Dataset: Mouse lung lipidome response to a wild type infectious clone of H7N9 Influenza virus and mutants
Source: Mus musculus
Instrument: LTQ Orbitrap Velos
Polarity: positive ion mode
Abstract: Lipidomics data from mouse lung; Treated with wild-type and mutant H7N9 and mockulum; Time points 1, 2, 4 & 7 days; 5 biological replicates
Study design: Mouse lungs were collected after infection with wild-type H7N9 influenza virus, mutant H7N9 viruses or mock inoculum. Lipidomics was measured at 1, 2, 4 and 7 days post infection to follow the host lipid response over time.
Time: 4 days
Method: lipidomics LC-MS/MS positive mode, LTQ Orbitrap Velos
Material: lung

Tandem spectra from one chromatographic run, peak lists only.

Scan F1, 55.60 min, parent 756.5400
697.5151 999
573.5414 140
615.6232 127
696.8997 65
698.2554 42
658.5881 28
614.6575 22
657.6155 22
551.5610 15
366.2579 12
365.3277 12
613.6442 12
184.0013 11

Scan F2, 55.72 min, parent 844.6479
659.7001 999
786.6656 671
826.7351 197
184.1025 174
703.7034 141
784.9167 122
785.7510 46
605.5781 42
657.8185 38
803.1238 37
801.5100 37
808.9086 29
827.8333 26
682.7252 26
545.5652 24
661.5811 22
478.2697 20
742.8447 19
629.7372 19
698.6471 16
688.9277 15
639.8842 15
506.5047 15
576.5338 14
439.7263 14
672.8521 14
676.7871 13
741.8484 13

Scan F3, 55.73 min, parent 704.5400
184.0723 999
340.2913 855
341.2939 587
339.2880 567
314.2755 163
365.2629 147
313.2722 107
364.2596 99
185.0760 87
315.2784 86
366.2654 85
267.2861 50
266.2827 41
686.5362 39
391.2794 24
95.0853 19
390.2742 18
268.2899 17
109.1009 16
121.1006 15
265.2505 15
392.2814 14
248.2419 12
439.3033 12
292.2977 12
97.1008 11
135.1155 11

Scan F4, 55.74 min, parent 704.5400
365.3020 999
364.3224 671
366.2840 605
686.6396 380
340.3305 287
341.3380 192
391.3103 192
339.3337 162
392.3151 132
390.3257 109
184.0316 107
314.3191 32
315.3191 22
313.3261 20
685.8344 20
563.6577 14
185.0616 12
684.6813 11

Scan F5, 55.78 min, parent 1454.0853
734.6788 999
720.6409 959
719.6506 750
735.6925 539
718.6626 437
748.5852 436
736.7529 408
706.6906 363
1395.1884 300
733.6401 241
750.5626 227
902.8262 124
918.6971 86
749.5833 81
478.4344 74
917.8243 67
776.2362 63
776.9670 62
760.6011 59
805.8531 56
762.5844 48
833.8385 48
1411.0126 47
1243.9750 46
1162.8484 45
611.4609 44
1436.3605 41
900.6141 38

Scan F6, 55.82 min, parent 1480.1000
748.6930 999
760.7507 952
746.6500 752
734.7443 727
761.7117 617
732.7429 596
720.6287 552
762.7453 537
719.7003 521
917.6234 474
756.6582 451
918.6427 424
1421.2860 385
735.7140 299
718.5920 291
745.7050 263
915.8694 180
764.5897 165
697.5693 150
733.6288 129
774.6882 112
902.8152 93
775.6791 86
776.8137 85
747.6616 76
694.6353 75
749.6825 69
1365.0831 68

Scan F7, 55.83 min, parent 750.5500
364.2585 999
390.2746 860
184.0220 787
387.3171 410
732.5884 338
626.5718 286
185.0184 197
361.3006 194
609.5813 160
707.6145 100
365.2262 91
186.0126 73
392.3055 60
652.5718 33
691.6029 32
266.2780 31
366.2651 24
625.5963 23
391.0792 22
690.6460 18
386.4052 17
705.7405 16
567.6423 16
362.2491 15
359.4340 15
388.4025 13
607.6125 13
510.3292 11

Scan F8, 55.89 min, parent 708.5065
495.2634 999
551.3256 423
439.2013 226
184.0723 102
607.3881 83
185.0759 28
383.1385 26
186.0767 11

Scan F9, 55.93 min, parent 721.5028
184.0722 999
185.0758 255
186.0767 143
124.9989 23
104.1071 13
187.0805 12
552.5134 11

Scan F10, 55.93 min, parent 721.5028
184.0162 999
185.0167 362
186.0066 191
580.6665 124
552.5964 114
480.3702 90
703.7896 44
479.4700 31
597.6241 26
578.5325 25
481.2810 24
280.3066 21
579.5126 20
483.5037 18
676.8345 17
658.7434 16
702.6371 15
482.4671 15
533.4274 13
685.8397 13
447.4873 13
437.3456 12
657.7003 11
623.6318 11
478.3495 11
644.7214 10

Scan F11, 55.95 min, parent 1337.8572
971.7983 999
973.0870 906
1133.9474 889
970.8213 734
1134.6855 727
1319.3284 568
563.7577 561
1287.8444 488
780.6820 458
1031.8843 448
1309.9949 420
1291.8438 389
803.6302 361
1030.6512 353
625.7062 351
810.7491 324
866.7422 298
578.2924 297
1320.3757 286
986.8627 277
1238.0856 268
630.9491 267
724.5588 267
756.5523 236
1068.9418 235
792.6138 235
612.6276 216
600.8152 209

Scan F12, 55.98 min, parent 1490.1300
756.6525 999
697.4965 323
732.5386 263
704.5869 151
758.7878 145
748.7264 139
771.7537 132
970.8627 122
786.6620 114
730.6069 111
718.6810 95
788.6459 93
740.8453 91
969.8002 90
734.7363 90
551.6267 76
772.6281 67
755.6611 64
573.6628 62
1104.5367 57
910.7950 56
770.3988 55
941.7017 55
1472.1650 55
787.7950 54
1432.1046 51
928.4790 49
757.4827 49

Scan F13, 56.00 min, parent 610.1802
355.0682 999
285.0083 312
221.0833 274
299.0604 189
149.0442 168
281.0499 149
239.0937 128
400.9831 120
415.0349 98
418.9937 66
266.9976 52
344.9751 48
167.0545 35
225.0418 25
283.2618 24
489.0532 18
373.0793 14
268.9771 14
326.9638 13
147.0647 12
339.0361 12
359.0271 11

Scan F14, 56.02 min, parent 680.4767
663.5107 999
662.4532 675
539.6071 362
583.6279 212
441.2018 201
561.5751 176
535.5594 174
617.7473 172
635.6761 119
557.6255 108
624.6384 100
608.4409 67
367.2961 61
424.2733 57
341.3834 54
599.6355 53
366.3242 52
644.6736 46
634.8282 45
537.6531 45
636.5317 45
623.1369 44
410.4270 41
365.3383 40
568.3600 36
664.7416 35
584.3992 34
368.3553 34

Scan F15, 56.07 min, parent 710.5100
497.2696 999
496.2666 863
553.3325 619
552.3295 305
495.2634 200
440.2047 182
609.3944 172
292.2986 153
441.2071 143
439.2012 62
608.3915 52
551.3246 49
665.4595 18
384.1390 15
184.0721 14
385.1420 12

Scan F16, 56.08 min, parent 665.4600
497.2701 999
553.3324 772
496.2666 755
552.3295 347
609.3945 216
495.2645 131
440.2047 122
441.2068 106
439.2000 45
608.3864 39
551.3243 31
184.0720 15
569.9527 14
92.9959 12
347.0344 12
118.0211 11
404.7848 11
101.9520 10

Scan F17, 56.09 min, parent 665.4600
609.4283 999
608.5296 266
553.3980 131
552.4207 62
610.2026 47
607.6031 17

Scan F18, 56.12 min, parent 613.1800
358.0662 999
357.0657 921
356.0686 783
355.0681 398
221.0830 245
222.0832 180
149.0441 156
301.0575 146
223.0794 143
287.0052 117
300.0608 109
299.0607 107
418.0326 106
239.0936 103
286.0083 101
283.0469 96
282.0502 95
285.0079 89
417.0323 84
302.0571 83
240.0947 74
281.0494 74
403.9810 73
402.9817 73
284.0484 57
492.0514 55
421.9926 51
288.0058 51

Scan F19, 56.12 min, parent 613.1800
357.0808 999
358.0813 863
356.1118 731
355.1177 403
580.1805 132
596.2111 81
372.1451 55
283.0473 54
221.1016 53
281.0570 53
374.1049 47
373.1239 45
222.0488 41
282.0551 41
223.0825 39
358.8740 28
371.1756 28
284.0244 27
579.2083 26
269.0325 21
595.1797 20
418.1735 16
417.1105 15
268.0533 14
270.1354 14
224.0511 13
492.0955 12

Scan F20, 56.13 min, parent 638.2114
581.2865 999
283.2969 427
620.7501 409
309.2949 398
311.3534 290
619.6509 290
355.2086 259
582.3621 185
184.0905 175
592.7856 162
310.2598 157
381.3621 134
284.2758 111
593.6046 110
429.1425 110
519.2562 109
282.3396 97
621.6100 82
591.5156 79
575.5674 76
155.1517 74
287.3608 73
450.4971 68
306.3823 59
364.3587 58
382.1988 56
285.2719 56
400.3722 54

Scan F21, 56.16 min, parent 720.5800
184.0064 999
184.9596 282
185.9978 132
579.5348 88
479.4459 47
480.4398 25
482.3519 25
551.7062 21
478.4160 13
577.5796 11
166.0526 11
574.3571 10
702.5621 10

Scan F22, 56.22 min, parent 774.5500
184.0724 999
731.4958 260
633.5193 137
164.0076 134
120.9657 61
463.2203 50
307.2984 29
611.5372 28
145.9972 23
124.9994 17
651.5303 16
732.4999 15
414.2729 11
385.2719 10

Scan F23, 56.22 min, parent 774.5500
731.5613 999
184.0581 268
633.6293 170
651.6169 83
414.3273 73
732.2808 56
390.3250 37
481.2992 36
463.2909 21
756.6049 15
611.6129 12
385.4223 11

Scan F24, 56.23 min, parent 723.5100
184.0720 999
146.9812 670
186.0761 353
185.0759 335
599.4941 184
577.5157 155
187.0801 100
134.8440 68
449.0395 67
528.9363 66
604.7150 65
495.2454 65
529.8876 65
272.3225 60
541.1306 59
680.8840 59
564.4562 58
94.9243 58
95.9378 58
349.9191 57
552.6501 54
136.1406 51

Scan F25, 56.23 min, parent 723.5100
599.5410 999
664.5803 256
625.6342 149
184.0399 119
704.7900 69
186.0461 68
577.6989 64
705.7209 60
185.0916 54
660.6343 51
678.6696 51
706.6107 38
677.8329 37
680.6768 36
608.4209 35
663.5388 34
600.5048 31
701.6971 23
551.4645 19
598.8625 19
187.1377 18
482.4062 17
589.0637 17
687.5870 17
466.5248 16
467.3597 16
365.4526 15
364.3371 15

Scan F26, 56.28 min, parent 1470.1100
735.6344 999
734.6302 812
736.6498 660
749.6630 238
750.6101 131
1411.1549 73
918.7458 69
919.8662 61
748.7984 57
860.8419 35
720.6970 34
819.8096 30
820.8083 25
1411.8254 23
737.5494 23
752.7126 19
917.6934 17
763.7842 17
721.6090 17
816.6348 17
909.8228 14
751.7244 14
1349.1780 14
837.8300 12
1287.1086 12
1340.0812 11
901.8291 11

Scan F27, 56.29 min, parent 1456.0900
184.0722 999
185.0762 143
1298.6403 138
1157.3051 87
186.0767 86
280.7126 72
1235.3091 71
1242.8682 70
662.4785 69
1233.5168 63
97.8952 63
167.0674 63
791.8068 61
346.7120 61
646.1132 60
610.4159 60
107.0854 59
366.1916 57
180.9682 54
141.8687 51

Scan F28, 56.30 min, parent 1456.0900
720.6317 999
736.6743 989
735.6666 950
721.7623 788
719.7328 627
734.8141 608
737.7197 555
1397.1614 413
750.6317 294
903.3988 267
748.5809 230
718.7233 181
733.0358 179
738.6544 175
891.5869 156
704.7050 146
1438.1644 138
706.6967 133
733.7122 124
917.7262 104
1173.9000 92
1067.9326 91
751.7352 80
722.6643 73
922.9781 73
1326.1477 72
480.4997 67
639.0698 61

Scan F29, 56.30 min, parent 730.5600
184.0723 999
340.2914 417
339.2881 242
341.2937 240
366.3064 61
391.2786 59
266.2826 58
367.3091 45
95.0852 45
293.3014 44
390.2737 42
135.1163 40
365.3018 39
392.2829 38
109.1007 38
292.2989 38
97.1006 35
121.1004 27
124.9989 25
294.3051 20
96.0885 18
136.1195 14
266.2544 13
267.2844 13
311.3143 11
365.2614 11
149.1316 11
139.1103 10

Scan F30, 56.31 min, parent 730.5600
391.2869 999
392.2626 678
390.2903 613
712.6008 373
589.5715 272
340.2609 213
365.2278 213
366.2713 155
341.2911 137
364.2604 133
339.3005 133
184.0014 72
367.2798 46
711.7217 30
713.5555 16
671.4994 15
561.6542 12
293.2518 12
670.5616 11
588.7386 10
